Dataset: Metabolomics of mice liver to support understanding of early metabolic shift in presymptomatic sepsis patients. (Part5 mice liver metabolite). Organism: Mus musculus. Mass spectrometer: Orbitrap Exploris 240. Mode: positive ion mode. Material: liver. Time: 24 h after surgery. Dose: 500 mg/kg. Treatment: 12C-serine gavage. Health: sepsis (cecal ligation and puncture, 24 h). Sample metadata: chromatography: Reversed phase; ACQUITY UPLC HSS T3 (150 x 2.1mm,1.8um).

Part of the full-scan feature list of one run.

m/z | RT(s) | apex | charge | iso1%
356.279 | 869 | 1.7e5 | - | -
359.243 | 869 | 7.7e4 | - | -
139.075 | 869 | 7.3e4 | - | -
215.070 | 869 | 6.1e4 | - | -
282.204 | 870 | 7.7e4 | - | -
521.829 | 870 | 6.7e4 | - | -
422.311 | 870 | 6.3e4 | - | -
511.327 | 870 | 6.1e4 | - | -
608.385 | 870 | 8.3e4 | - | -
631.392 | 870 | 7.3e4 | - | -
202.144 | 870 | 6.7e4 | - | -
556.442 | 870 | 6.2e4 | - | -
193.159 | 870 | 5.9e4 | - | -
287.149 | 871 | 8.3e4 | - | -
309.241 | 871 | 6.6e4 | - | -
348.311 | 871 | 6.4e4 | - | -
225.111 | 871 | 5.8e4 | - | -
528.767 | 871 | 5.7e4 | - | -
343.296 | 872 | 8.0e4 | - | -
701.410 | 872 | 6.9e4 | - | -
114.055 | 872 | 6.8e4 | - | -
153.127 | 872 | 6.5e4 | - | -
551.346 | 872 | 6.1e4 | - | -
249.206 | 872 | 8.0e4 | - | -
114.066 | 872 | 7.4e4 | - | -
154.123 | 872 | 6.8e4 | - | -
313.178 | 872 | 5.8e4 | - | -
684.203 | 872 | 5.8e4 | - | -
67.054 | 872 | 5.7e4 | - | -
289.274 | 873 | 6.9e4 | - | -
177.956 | 873 | 6.1e4 | - | -
326.147 | 873 | 5.7e4 | - | -
144.983 | 874 | 6.7e4 | - | -
237.221 | 874 | 6.7e4 | - | -
489.314 | 874 | 6.3e4 | - | -
601.375 | 874 | 6.9e4 | - | -
121.954 | 874 | 6.2e4 | - | -
296.899 | 875 | 7.5e4 | - | -
503.799 | 875 | 6.3e4 | - | -
518.813 | 875 | 6.3e4 | - | -
185.154 | 875 | 6.0e4 | - | -
431.777 | 875 | 5.8e4 | - | -
184.133 | 876 | 6.9e4 | - | -
220.935 | 876 | 7.8e4 | - | -
213.185 | 876 | 6.9e4 | - | -
230.183 | 876 | 5.9e4 | - | -
448.350 | 877 | 7.8e4 | - | -
150.112 | 877 | 6.3e4 | - | -
175.036 | 877 | 5.9e4 | - | -
631.393 | 878 | 6.9e4 | - | -
320.920 | 878 | 6.1e4 | - | -
615.455 | 878 | 5.8e4 | - | -
587.868 | 878 | 7.7e4 | - | -
225.185 | 878 | 6.6e4 | - | -
106.086 | 878 | 5.9e4 | - | -
483.816 | 879 | 1.2e5 | - | -
334.308 | 879 | 1.1e5 | - | -
314.333 | 879 | 7.2e4 | - | -
207.174 | 879 | 6.9e4 | - | -
532.711 | 879 | 5.9e4 | - | -
129.048 | 879 | 5.6e4 | - | -
489.315 | 879 | 7.5e4 | - | -
361.222 | 879 | 6.2e4 | - | -
215.126 | 879 | 6.2e4 | - | -
653.406 | 879 | 6.1e4 | - | -
394.352 | 879 | 6.0e4 | - | -
206.988 | 879 | 5.6e4 | - | -
600.698 | 880 | 7.1e4 | - | -
313.178 | 880 | 6.7e4 | - | -
229.143 | 880 | 6.1e4 | - | -
246.178 | 881 | 7.3e4 | - | -
89.964 | 881 | 7.1e4 | - | -
187.096 | 881 | 6.5e4 | - | -
175.096 | 881 | 5.8e4 | - | -
246.243 | 881 | 5.8e4 | - | -
313.310 | 881 | 5.7e4 | - | -
279.232 | 881 | 7.0e4 | - | -
288.290 | 881 | 6.9e4 | - | -
221.154 | 881 | 5.7e4 | - | -
609.882 | 882 | 6.8e4 | - | -
684.203 | 882 | 6.7e4 | - | -
88.022 | 882 | 6.3e4 | - | -
168.102 | 882 | 6.0e4 | - | -
220.935 | 882 | 5.7e4 | - | -
114.055 | 883 | 7.3e4 | - | -
700.260 | 883 | 6.1e4 | - | -
193.159 | 883 | 6.3e4 | - | -
131.070 | 884 | 7.6e4 | - | -
135.102 | 884 | 6.8e4 | - | -
319.284 | 884 | 6.5e4 | - | -
467.301 | 884 | 6.2e4 | - | -
67.054 | 884 | 6.1e4 | - | -
330.009 | 884 | 5.7e4 | - | -
499.901 | 884 | 5.6e4 | - | -
141.001 | 885 | 5.8e4 | - | -
355.287 | 885 | 5.6e4 | - | -
502.838 | 885 | 6.7e5 | - | -
477.301 | 885 | 1.2e5 | - | -
148.977 | 885 | 9.9e4 | - | -
573.358 | 885 | 9.5e4 | - | -
152.969 | 885 | 8.6e4 | - | -
760.463 | 885 | 8.5e4 | - | -
551.345 | 885 | 8.2e4 | - | -
315.134 | 885 | 8.0e4 | - | -
440.268 | 885 | 7.9e4 | - | -
142.086 | 885 | 7.7e4 | - | -
287.269 | 885 | 7.5e4 | - | -
672.410 | 885 | 7.2e4 | - | -
571.429 | 885 | 6.8e4 | - | -
422.311 | 885 | 6.8e4 | - | -
394.352 | 885 | 6.5e4 | - | -
614.484 | 885 | 6.1e4 | - | -
472.780 | 886 | 6.7e4 | - | -
331.889 | 886 | 6.6e4 | - | -
153.127 | 886 | 6.1e4 | - | -
496.421 | 886 | 6.0e4 | - | -
446.802 | 886 | 5.6e4 | - | -
565.855 | 887 | 6.9e4 | - | -
225.110 | 887 | 6.7e4 | - | -
184.145 | 887 | 6.6e4 | - | -
119.086 | 887 | 5.8e4 | - | -
413.382 | 888 | 8.3e4 | - | -
144.983 | 888 | 6.8e4 | - | -
206.988 | 889 | 6.2e4 | - | -
489.314 | 889 | 6.0e4 | - | -
700.262 | 889 | 5.9e4 | - | -
237.221 | 890 | 7.3e4 | - | -
412.378 | 891 | 2.4e5 | - | -
397.272 | 891 | 6.4e4 | - | -
380.301 | 891 | 6.0e4 | - | -
210.111 | 891 | 5.9e4 | - | -
279.232 | 891 | 7.2e4 | - | -
237.185 | 893 | 7.3e4 | - | -
328.012 | 893 | 5.8e4 | - | -
481.818 | 893 | 4.3e5 | - | -
629.195 | 893 | 1.9e5 | 1 | 53
181.987 | 893 | 1.7e5 | - | -
152.969 | 893 | 1.1e5 | - | -
121.954 | 893 | 7.9e4 | - | -
609.881 | 893 | 7.5e4 | - | -
190.988 | 893 | 7.3e4 | - | -
684.204 | 893 | 6.2e4 | - | -
309.937 | 893 | 5.8e4 | - | -
125.107 | 893 | 5.8e4 | - | -
716.437 | 893 | 5.7e4 | - | -
628.194 | 894 | 2.6e5 | - | -
362.298 | 894 | 8.7e4 | - | -
305.245 | 895 | 7.7e4 | - | -
229.199 | 896 | 7.9e4 | - | -
565.855 | 896 | 6.6e4 | - | -
215.164 | 896 | 5.8e4 | - | -
308.279 | 896 | 5.6e4 | - | -
175.036 | 897 | 6.7e4 | - | -
242.212 | 897 | 6.4e4 | - | -
309.241 | 897 | 6.8e4 | - | -
67.054 | 897 | 5.8e4 | - | -
